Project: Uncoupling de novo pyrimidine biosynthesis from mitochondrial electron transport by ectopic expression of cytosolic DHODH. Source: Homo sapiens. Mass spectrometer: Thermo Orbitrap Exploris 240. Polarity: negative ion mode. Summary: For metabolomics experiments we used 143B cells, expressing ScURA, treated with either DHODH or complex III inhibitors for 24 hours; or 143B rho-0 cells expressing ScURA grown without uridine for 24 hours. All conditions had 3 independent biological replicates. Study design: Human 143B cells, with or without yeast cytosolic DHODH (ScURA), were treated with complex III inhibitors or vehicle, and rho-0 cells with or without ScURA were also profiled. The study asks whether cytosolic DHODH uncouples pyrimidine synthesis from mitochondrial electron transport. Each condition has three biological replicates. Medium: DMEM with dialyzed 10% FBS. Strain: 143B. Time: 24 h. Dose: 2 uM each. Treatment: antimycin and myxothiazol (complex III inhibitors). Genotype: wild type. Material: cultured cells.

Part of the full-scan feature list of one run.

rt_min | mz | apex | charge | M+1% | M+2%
12.72 | 234.936 | 2.3e5 | - | - | -
12.74 | 372.889 | 4.0e5 | - | - | -
12.76 | 100.986 | 1.7e5 | - | - | -
12.80 | 84.009 | 3.4e5 | - | - | -
12.82 | 410.849 | 2.2e5 | - | - | -
12.82 | 564.831 | 1.3e5 | - | - | -
12.83 | 388.867 | 2.9e5 | - | - | -
12.83 | 257.240 | 2.7e5 | - | - | -
12.85 | 60.991 | 8.3e5 | - | - | -
12.85 | 157.123 | 2.7e5 | - | - | -
12.87 | 724.831 | 5.7e5 | - | - | -
12.87 | 548.854 | 3.3e5 | - | - | -
12.88 | 216.925 | 1.7e5 | - | - | -
12.91 | 281.249 | 2.6e5 | - | - | -
12.93 | 592.830 | 1.9e5 | - | - | -
12.94 | 85.030 | 1.6e5 | - | - | -
12.96 | 448.897 | 2.8e5 | - | - | -
12.96 | 293.176 | 1.9e5 | - | - | -
12.98 | 194.906 | 1.5e6 | - | - | -
12.98 | 196.895 | 9.2e5 | - | - | -
12.98 | 96.009 | 1.2e5 | - | - | -
12.99 | 276.880 | 1.6e5 | - | - | -
12.99 | 344.318 | 1.5e5 | - | - | -
13.02 | 60.009 | 6.8e5 | - | - | -
13.02 | 406.840 | 2.2e5 | - | - | -
13.04 | 157.087 | 1.5e5 | - | - | -
13.09 | 526.884 | 1.9e6 | - | - | -
13.09 | 241.217 | 2.8e5 | - | - | -
13.09 | 564.831 | 1.7e5 | - | - | -
13.09 | 199.134 | 1.5e5 | - | - | -
13.12 | 214.937 | 7.8e5 | - | - | -
13.12 | 60.986 | 6.2e5 | - | - | -
13.12 | 272.888 | 2.5e5 | - | - | -
13.12 | 216.925 | 1.9e5 | - | - | -
13.12 | 94.990 | 1.3e5 | - | - | -
13.13 | 272.924 | 8.8e5 | - | - | -
13.15 | 61.000 | 6.2e5 | - | - | -
13.15 | 416.866 | 2.2e5 | - | - | -
13.15 | 82.030 | 1.8e5 | - | - | -
13.15 | 647.837 | 1.4e5 | - | - | -
13.16 | 586.813 | 1.7e5 | - | - | -
13.18 | 374.878 | 3.0e5 | - | - | -
13.18 | 350.927 | 1.8e5 | - | - | -
13.19 | 175.960 | 3.2e5 | - | - | -
13.19 | 352.924 | 2.5e5 | - | - | -
13.19 | 269.249 | 1.7e5 | - | - | -
13.21 | 90.971 | 3.0e5 | - | - | -
13.21 | 592.830 | 2.1e5 | - | - | -
13.21 | 350.913 | 2.0e5 | - | - | -
13.21 | 636.847 | 1.8e5 | - | - | -
13.23 | 232.943 | 2.2e5 | - | - | -
13.24 | 115.076 | 1.6e5 | - | - | -
13.24 | 572.812 | 1.4e5 | - | - | -
13.26 | 60.987 | 6.6e5 | - | - | -
13.26 | 392.876 | 3.6e5 | - | - | -
13.26 | 176.961 | 3.3e5 | - | - | -
13.26 | 61.000 | 3.2e5 | - | - | -
13.27 | 61.001 | 1.6e5 | - | - | -
13.32 | 249.885 | 1.9e5 | - | - | -
13.32 | 87.045 | 1.7e5 | - | - | -
13.32 | 216.934 | 1.2e5 | - | - | -
13.33 | 406.839 | 2.2e5 | - | - | -
13.33 | 256.871 | 1.6e5 | - | - | -
13.33 | 96.009 | 1.4e5 | - | - | -
13.35 | 116.929 | 8.9e5 | - | - | -
13.35 | 194.906 | 5.8e5 | - | - | -
13.35 | 272.887 | 2.3e5 | - | - | -
13.37 | 184.961 | 2.3e5 | - | - | -
13.37 | 234.936 | 2.3e5 | - | - | -
13.38 | 112.986 | 5.6e5 | - | - | -
13.41 | 157.123 | 2.5e5 | - | - | -
13.43 | 115.040 | 3.5e5 | - | - | -
13.44 | 143.071 | 2.2e5 | - | - | -
13.44 | 82.030 | 2.0e5 | - | - | -
13.46 | 636.848 | 2.5e5 | - | - | -
13.46 | 735.819 | 1.4e5 | - | - | -
13.46 | 175.933 | 1.1e5 | - | - | -
13.48 | 100.040 | 1.4e5 | - | - | -
13.49 | 702.848 | 3.1e5 | - | - | -
13.49 | 89.043 | 1.7e5 | - | - | -
13.52 | 410.849 | 2.2e5 | - | - | -
13.54 | 257.240 | 2.3e5 | - | - | -
13.54 | 94.990 | 1.7e5 | - | - | -
13.54 | 87.045 | 1.2e5 | - | - | -
13.55 | 812.811 | 1.7e5 | - | - | -
13.57 | 351.923 | 2.7e5 | - | - | -
13.59 | 548.866 | 1.6e6 | - | - | -
13.62 | 470.879 | 1.9e5 | - | - | -
13.62 | 255.237 | 1.8e5 | - | - | -
13.62 | 212.913 | 1.6e5 | - | - | -
13.63 | 84.009 | 2.3e5 | - | - | -
13.65 | 156.946 | 1.9e6 | - | - | -
13.66 | 60.986 | 6.0e5 | - | - | -
13.66 | 239.140 | 2.7e5 | - | - | -
13.68 | 241.217 | 1.8e5 | - | - | -
13.68 | 94.991 | 1.6e5 | - | - | -
13.69 | 196.939 | 1.9e6 | - | - | -
13.71 | 570.836 | 2.7e5 | - | - | -
13.71 | 165.041 | 2.3e5 | - | - | -
13.73 | 410.849 | 1.6e5 | - | - | -
13.74 | 60.990 | 5.3e5 | - | - | -
13.74 | 237.134 | 1.6e5 | - | - | -
13.74 | 281.161 | 1.3e5 | - | - | -
13.77 | 88.004 | 2.0e5 | - | - | -
13.77 | 216.934 | 1.5e5 | - | - | -
13.79 | 297.244 | 2.4e5 | - | - | -
13.80 | 254.929 | 1.9e5 | - | - | -
13.80 | 350.913 | 1.9e5 | - | - | -
13.82 | 372.902 | 1.7e6 | - | - | -
13.82 | 74.025 | 2.5e5 | - | - | -
13.82 | 647.838 | 2.2e5 | - | - | -
13.82 | 184.961 | 2.1e5 | - | - | -
13.84 | 156.946 | 1.6e6 | - | - | -
13.84 | 185.118 | 2.1e5 | - | - | -
13.85 | 112.986 | 5.9e5 | - | - | -
13.85 | 60.986 | 4.9e5 | - | - | -
13.87 | 396.860 | 2.0e5 | - | - | -
13.87 | 234.936 | 2.0e5 | - | - | -
13.88 | 269.212 | 4.3e5 | - | - | -
13.90 | 156.946 | 1.6e6 | - | - | -
13.90 | 658.828 | 2.2e5 | - | - | -
13.90 | 294.915 | 2.0e5 | - | - | -
13.90 | 248.887 | 1.7e5 | - | - | -
13.91 | 91.022 | 6.8e5 | - | - | -
13.91 | 115.076 | 1.1e5 | - | - | -
13.93 | 85.029 | 1.9e5 | - | - | -
13.94 | 746.812 | 4.3e5 | - | - | -
13.94 | 213.149 | 1.5e5 | - | - | -
13.96 | 592.817 | 1.8e5 | - | - | -
13.98 | 86.975 | 6.1e5 | - | - | -
13.98 | 237.124 | 4.4e5 | - | - | -
13.98 | 768.794 | 2.9e5 | - | - | -
13.98 | 163.062 | 2.5e5 | - | - | -
13.98 | 113.024 | 1.1e5 | - | - | -
13.99 | 570.848 | 8.3e5 | - | - | -
14.01 | 196.939 | 2.2e6 | - | - | -
14.01 | 394.884 | 8.5e5 | - | - | -
14.01 | 614.812 | 4.2e5 | - | - | -
14.02 | 416.866 | 8.5e5 | - | - | -
14.02 | 592.830 | 6.0e5 | - | - | -
14.02 | 636.794 | 5.6e5 | - | - | -
14.02 | 293.176 | 1.5e5 | - | - | -
14.02 | 427.857 | 1.4e5 | - | - | -
14.04 | 257.240 | 2.4e5 | - | - | -
14.05 | 438.848 | 6.5e5 | - | - | -
14.05 | 566.794 | 2.6e5 | - | - | -
14.05 | 548.813 | 1.3e5 | - | - | -
14.07 | 324.885 | 5.2e5 | - | - | -
14.07 | 399.848 | 4.8e5 | - | - | -
14.07 | 478.841 | 3.9e5 | - | - | -
14.07 | 94.991 | 1.9e5 | - | - | -
14.07 | 404.869 | 1.8e5 | - | - | -
14.09 | 194.906 | 1.8e6 | - | - | -
14.09 | 237.134 | 1.6e5 | - | - | -
14.10 | 664.760 | 8.8e5 | - | - | -
14.10 | 525.809 | 6.4e5 | - | - | -
14.10 | 419.844 | 4.9e5 | - | - | -
14.10 | 452.830 | 4.7e5 | - | - | -
14.10 | 472.827 | 4.6e5 | - | - | -
14.10 | 366.862 | 3.6e5 | - | - | -
14.10 | 505.813 | 3.4e5 | - | - | -
14.10 | 346.866 | 3.2e5 | - | - | -
14.10 | 61.005 | 1.9e5 | - | - | -
14.10 | 199.134 | 1.3e5 | - | - | -
14.12 | 122.968 | 1.8e6 | - | - | -
14.12 | 184.968 | 1.4e6 | - | - | -
14.12 | 558.795 | 6.1e5 | - | - | -
14.12 | 60.986 | 5.8e5 | - | - | -
14.12 | 631.773 | 3.5e5 | - | - | -
14.12 | 611.777 | 3.1e5 | - | - | -
14.13 | 691.760 | 1.0e6 | - | - | -
14.13 | 850.707 | 5.6e5 | - | - | -
14.13 | 744.742 | 4.9e5 | - | - | -
14.13 | 749.413 | 3.5e5 | - | - | -
14.15 | 665.439 | 3.0e5 | - | - | -
14.15 | 165.041 | 2.0e5 | - | - | -
14.16 | 797.725 | 4.1e5 | - | - | -
14.18 | 700.760 | 3.9e5 | - | - | -
14.18 | 171.103 | 2.4e5 | - | - | -
14.20 | 218.921 | 4.1e5 | - | - | -
14.20 | 842.045 | 2.4e5 | - | - | -
14.21 | 236.931 | 9.1e5 | - | - | -
14.21 | 60.995 | 6.8e5 | - | - | -
14.21 | 855.377 | 2.9e5 | - | - | -
14.21 | 88.004 | 1.6e5 | - | - | -
14.23 | 61.000 | 5.9e5 | - | - | -
14.24 | 470.841 | 8.1e5 | - | - | -
14.24 | 736.082 | 3.5e5 | - | - | -
14.29 | 258.913 | 1.3e6 | - | - | -
14.29 | 342.895 | 5.9e5 | - | - | -
14.30 | 83.724 | 4.0e5 | - | - | -
14.30 | 167.961 | 3.9e5 | - | - | -
14.30 | 190.955 | 3.6e5 | - | - | -
14.30 | 199.170 | 3.6e5 | - | - | -
14.30 | 288.888 | 3.4e5 | - | - | -
14.32 | 373.867 | 1.5e6 | - | - | -
14.32 | 334.882 | 1.0e6 | - | - | -
14.32 | 100.002 | 1.0e6 | - | - | -
14.32 | 228.926 | 9.4e5 | - | - | -
14.32 | 74.962 | 5.0e5 | - | - | -
